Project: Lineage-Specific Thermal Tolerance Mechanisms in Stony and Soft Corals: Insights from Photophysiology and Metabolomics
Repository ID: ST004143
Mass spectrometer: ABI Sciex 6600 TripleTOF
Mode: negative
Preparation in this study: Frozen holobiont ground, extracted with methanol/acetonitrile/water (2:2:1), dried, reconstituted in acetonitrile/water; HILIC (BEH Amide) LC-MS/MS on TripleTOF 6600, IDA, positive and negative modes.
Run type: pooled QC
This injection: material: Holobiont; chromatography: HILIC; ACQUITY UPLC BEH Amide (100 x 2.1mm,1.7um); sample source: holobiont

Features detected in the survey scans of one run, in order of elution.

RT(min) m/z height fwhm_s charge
1.11 205.062 1.7e6 8 -
1.11 129.970 1.6e6 24 -
1.11 271.228 1.5e6 4 -
1.11 224.057 1.4e6 8 -
1.11 222.041 1.2e6 4 -
1.12 91.030 1.1e7 15 -
1.12 79.030 7.1e6 14 -
1.12 105.046 7.0e6 11 -
1.12 212.003 4.8e6 10 -
1.12 211.011 4.2e6 9 -
1.12 139.938 4.2e6 14 -
1.12 165.067 4.1e6 14 -
1.12 248.582 3.3e6 12 -
1.12 92.014 3.0e6 20 -
1.12 280.083 2.2e6 12 -
1.12 580.223 2.1e6 14 -
1.12 169.015 2.0e6 14 -
1.12 244.083 2.0e6 11 -
1.12 109.030 1.9e6 13 -
1.12 617.322 1.8e6 6 -
1.12 118.965 1.8e6 26 -
1.12 170.011 1.7e6 29 -
1.12 122.022 1.5e6 14 -
1.12 273.186 1.4e6 7 -
1.12 552.228 1.3e6 5 -
1.13 833.545 4.5e6 9 1
1.13 665.395 3.7e6 10 1
1.13 579.285 3.6e6 14 -
1.13 210.041 3.5e6 5 -
1.13 250.072 3.5e6 12 -
1.13 841.512 3.3e6 9 -
1.13 209.118 2.6e6 9 -
1.13 751.504 2.6e6 11 -
1.13 322.104 2.5e6 8 -
1.13 185.046 2.4e6 11 -
1.13 249.077 2.2e6 15 -
1.13 480.102 2.2e6 5 -
1.13 463.319 2.0e6 5 -
1.13 673.384 2.0e6 3 -
1.13 124.999 1.8e6 14 -
